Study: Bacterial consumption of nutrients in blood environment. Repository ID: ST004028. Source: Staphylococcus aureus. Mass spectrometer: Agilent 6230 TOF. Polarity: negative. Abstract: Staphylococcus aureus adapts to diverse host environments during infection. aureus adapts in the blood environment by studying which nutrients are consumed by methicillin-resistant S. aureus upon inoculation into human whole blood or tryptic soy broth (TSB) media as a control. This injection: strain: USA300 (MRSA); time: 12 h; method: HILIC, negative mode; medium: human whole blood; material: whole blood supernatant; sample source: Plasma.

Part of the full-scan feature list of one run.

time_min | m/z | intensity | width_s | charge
11.50 | 136.989 | 3.4e4 | 110 | -
11.50 | 604.869 | 1.3e4 | 51 | 1
11.50 | 390.881 | 1.2e4 | 75 | -
11.50 | 63.984 | 7.0e3 | 40 | -
11.51 | 452.921 | 1.9e4 | 52 | -
11.51 | 331.085 | 1.0e4 | 11 | -
11.51 | 588.890 | 9.4e3 | 41 | -
11.51 | 578.866 | 7.4e3 | 32 | -
11.51 | 308.918 | 6.7e3 | 38 | -
11.51 | 762.775 | 6.4e3 | 8 | -
11.51 | 262.919 | 6.0e3 | 12 | -
11.53 | 578.873 | 6.1e3 | 14 | -
11.55 | 442.894 | 8.5e3 | 52 | -
11.55 | 164.954 | 6.4e3 | 30 | -
11.56 | 104.953 | 2.5e4 | 85 | -
11.56 | 199.068 | 2.0e4 | 8 | -
11.56 | 594.841 | 1.1e4 | 52 | -
11.56 | 379.153 | 6.6e3 | 28 | -
11.56 | 921.681 | 6.0e3 | 10 | -
11.58 | 172.946 | 2.0e4 | 42 | -
11.58 | 238.931 | 1.9e4 | 58 | -
11.58 | 374.906 | 1.1e4 | 47 | -
11.58 | 605.143 | 7.3e3 | 35 | -
11.58 | 510.881 | 6.6e3 | 31 | -
11.60 | 111.862 | 1.2e4 | 8 | -
11.60 | 240.931 | 8.2e3 | 23 | -
11.60 | 288.948 | 7.4e3 | 25 | -
11.61 | 286.027 | 2.4e4 | 33 | -
11.61 | 306.919 | 1.5e4 | 55 | -
11.63 | 145.975 | 2.0e4 | 36 | -
11.63 | 248.039 | 9.6e3 | 112 | -
11.63 | 280.920 | 7.9e3 | 17 | -
11.65 | 339.220 | 1.4e4 | 11 | -
11.65 | 235.033 | 9.3e3 | 29 | -
11.66 | 256.956 | 2.7e4 | 17 | -
11.66 | 283.008 | 2.7e4 | 31 | -
11.66 | 156.962 | 2.0e4 | 33 | -
11.66 | 421.144 | 1.8e4 | 8 | -
11.66 | 160.954 | 1.5e4 | 26 | -
11.66 | 188.969 | 1.5e4 | 16 | -
11.66 | 250.130 | 9.2e3 | 29 | -
11.66 | 443.131 | 8.9e3 | 5 | -
11.66 | 652.958 | 7.9e3 | 8 | -
11.66 | 187.975 | 7.6e3 | 19 | -
11.66 | 340.066 | 7.2e3 | 11 | -
11.66 | 177.065 | 6.8e3 | 17 | -
11.66 | 333.934 | 6.8e3 | 30 | -
11.66 | 344.991 | 6.7e3 | 30 | -
11.66 | 268.979 | 6.4e3 | 13 | -
11.68 | 297.043 | 2.7e4 | 9 | 1
11.68 | 349.061 | 1.8e4 | 9 | -
11.68 | 203.054 | 1.8e4 | 10 | -
11.68 | 213.953 | 1.7e4 | 7 | -
11.68 | 375.138 | 1.4e4 | 10 | -
11.68 | 501.007 | 1.4e4 | 9 | -
11.68 | 485.033 | 1.3e4 | 8 | -
11.68 | 241.085 | 1.3e4 | 9 | -
11.68 | 433.021 | 1.2e4 | 9 | -
11.68 | 295.044 | 1.1e4 | 13 | -
11.68 | 449.157 | 1.1e4 | 7 | -
11.68 | 348.904 | 1.1e4 | 7 | -
11.68 | 568.994 | 1.1e4 | 8 | -
11.68 | 636.982 | 1.0e4 | 10 | -
11.68 | 553.020 | 9.4e3 | 10 | -
11.68 | 326.186 | 7.9e3 | 76 | -
11.68 | 621.007 | 7.1e3 | 9 | -
11.68 | 289.055 | 6.7e3 | 7 | -
11.68 | 152.993 | 6.5e3 | 13 | -
11.68 | 242.098 | 6.2e3 | 23 | -
11.68 | 558.969 | 6.1e3 | 8 | -
11.68 | 720.943 | 6.1e3 | 9 | -
11.68 | 626.955 | 6.0e3 | 9 | -
11.70 | 145.044 | 2.6e4 | 10 | -
11.70 | 206.960 | 2.0e4 | 19 | -
11.70 | 417.047 | 1.9e4 | 8 | -
11.70 | 191.102 | 1.5e4 | 7 | -
11.70 | 159.064 | 1.5e4 | 11 | -
11.70 | 89.024 | 1.5e4 | 30 | -
11.70 | 205.965 | 9.6e3 | 10 | -
11.70 | 178.944 | 9.4e3 | 20 | -
11.70 | 490.982 | 6.7e3 | 10 | -
11.70 | 475.006 | 6.3e3 | 8 | -
11.70 | 516.984 | 6.3e3 | 8 | -
11.70 | 365.127 | 6.0e3 | 10 | -
11.71 | 365.036 | 1.2e4 | 12 | -
11.73 | 274.949 | 3.2e4 | 17 | -
11.73 | 318.116 | 2.4e4 | 29 | -
11.73 | 224.996 | 1.1e4 | 37 | -
11.73 | 242.943 | 7.9e3 | 41 | -
11.73 | 99.972 | 6.0e3 | 72 | -
11.75 | 182.988 | 2.2e4 | 32 | -
11.75 | 286.951 | 2.2e4 | 25 | -
11.75 | 96.969 | 2.0e4 | 91 | -
11.75 | 203.966 | 1.4e4 | 18 | -
11.75 | 159.972 | 1.2e4 | 10 | -
11.75 | 141.985 | 1.1e4 | 51 | -
11.75 | 219.963 | 9.1e3 | 8 | -
11.75 | 270.054 | 8.6e3 | 32 | -
11.75 | 197.026 | 7.1e3 | 5 | -
11.75 | 168.076 | 7.0e3 | 5 | -
11.76 | 296.979 | 2.2e4 | 28 | -
11.76 | 220.956 | 2.0e4 | 11 | -
11.76 | 222.955 | 1.3e4 | 17 | -
11.76 | 192.938 | 1.1e4 | 27 | -
11.76 | 92.927 | 8.3e3 | 38 | -
11.76 | 360.986 | 7.3e3 | 12 | -
11.76 | 221.956 | 6.3e3 | 10 | -
11.78 | 124.990 | 1.8e4 | 56 | -
11.78 | 274.176 | 1.6e4 | 8 | -
11.78 | 90.129 | 1.5e4 | 11 | -
11.78 | 176.946 | 1.4e4 | 18 | -
11.78 | 111.862 | 1.3e4 | 8 | -
11.78 | 273.952 | 1.1e4 | 14 | -
11.78 | 1021.665 | 1.1e4 | 5 | -
11.78 | 192.974 | 1.1e4 | 16 | -
11.78 | 224.948 | 8.2e3 | 21 | -
11.80 | 325.183 | 3.2e4 | 153 | -
11.80 | 136.996 | 2.2e4 | 4 | -
11.80 | 297.150 | 1.5e4 | 157 | 1
11.80 | 157.008 | 1.3e4 | 49 | -
11.80 | 226.045 | 1.2e4 | 16 | -
11.80 | 217.018 | 1.1e4 | 23 | -
11.80 | 748.314 | 7.5e3 | 6 | -
11.80 | 81.978 | 6.8e3 | 26 | -
11.80 | 327.063 | 6.7e3 | 13 | -
11.80 | 352.919 | 6.0e3 | 17 | -
11.81 | 135.971 | 2.8e4 | 181 | -
11.81 | 264.147 | 1.9e4 | 7 | -
11.81 | 291.166 | 1.7e4 | 5 | -
11.81 | 549.079 | 1.5e4 | 12 | 1
11.81 | 493.017 | 9.9e3 | 6 | -
11.81 | 1038.004 | 8.8e3 | 14 | -
11.81 | 266.143 | 6.5e3 | 9 | -
11.83 | 103.976 | 2.9e4 | 18 | -
11.83 | 153.973 | 2.5e4 | 25 | -
11.83 | 134.948 | 2.1e4 | 17 | -
11.83 | 136.864 | 2.0e4 | 19 | -
11.83 | 326.910 | 9.1e3 | 29 | -
11.83 | 240.093 | 8.6e3 | 15 | -
11.83 | 514.890 | 6.5e3 | 9 | -
11.83 | 63.988 | 6.4e3 | 10 | -
11.85 | 190.928 | 2.3e4 | 15 | -
11.85 | 272.956 | 2.3e4 | 12 | -
11.85 | 160.975 | 2.1e4 | 67 | -
11.85 | 294.950 | 1.9e4 | 17 | 1
11.85 | 718.303 | 1.4e4 | 10 | 1
11.85 | 150.947 | 7.6e3 | 17 | -
11.86 | 495.303 | 1.8e4 | 20 | 1
11.86 | 121.943 | 1.4e4 | 20 | -
11.86 | 330.923 | 9.0e3 | 18 | -
11.86 | 171.870 | 6.0e3 | 6 | -
11.88 | 126.880 | 1.7e4 | 17 | -
11.88 | 258.922 | 1.3e4 | 8 | -
11.88 | 182.891 | 9.0e3 | 13 | -
11.88 | 1038.012 | 6.5e3 | 7 | -
11.88 | 250.959 | 6.2e3 | 9 | -
11.90 | 172.940 | 2.5e4 | 17 | -
11.90 | 164.835 | 2.3e4 | 18 | -
11.90 | 180.896 | 2.0e4 | 13 | -
11.90 | 196.950 | 1.1e4 | 10 | -
11.90 | 424.907 | 1.1e4 | 10 | -
11.90 | 128.877 | 9.4e3 | 17 | -
11.90 | 158.846 | 6.5e3 | 17 | -
11.90 | 680.811 | 6.1e3 | 15 | -
11.91 | 320.891 | 8.0e3 | 6 | -
11.91 | 482.871 | 6.5e3 | 37 | -
11.91 | 332.921 | 6.3e3 | 5 | -
11.93 | 278.910 | 9.0e3 | 14 | -
11.93 | 460.878 | 8.9e3 | 53 | -
11.93 | 497.302 | 8.6e3 | 20 | -
11.93 | 1037.996 | 8.4e3 | 7 | -
11.93 | 508.871 | 8.3e3 | 20 | -
11.93 | 346.899 | 7.1e3 | 15 | -
11.93 | 334.920 | 6.5e3 | 5 | -
11.93 | 514.883 | 6.4e3 | 26 | -
11.95 | 638.828 | 8.6e3 | 17 | -
11.95 | 554.860 | 8.4e3 | 33 | -
11.95 | 648.797 | 7.3e3 | 66 | -
11.95 | 243.949 | 6.2e3 | 26 | -
11.95 | 286.936 | 6.1e3 | 13 | -
11.96 | 356.921 | 2.0e4 | 83 | 1
11.96 | 440.886 | 1.6e4 | 76 | -
11.96 | 218.957 | 7.6e3 | 19 | -
11.96 | 524.848 | 6.2e3 | 37 | -
11.96 | 742.785 | 6.0e3 | 9 | -
11.98 | 622.810 | 6.8e3 | 45 | -
11.98 | 430.863 | 6.5e3 | 18 | -
12.00 | 456.863 | 8.1e3 | 38 | -
12.00 | 560.832 | 7.0e3 | 13 | -
12.00 | 362.876 | 6.9e3 | 9 | -
12.00 | 63.986 | 6.2e3 | 19 | -
12.01 | 570.844 | 1.5e4 | 66 | -
12.01 | 388.878 | 9.8e3 | 25 | -
12.01 | 528.860 | 8.5e3 | 20 | -
12.01 | 518.839 | 8.4e3 | 53 | -
12.01 | 145.975 | 7.0e3 | 12 | -
12.01 | 522.323 | 6.3e3 | 29 | -
12.03 | 674.802 | 9.4e3 | 64 | -
12.03 | 560.824 | 7.4e3 | 35 | -
12.03 | 169.873 | 6.7e3 | 18 | -
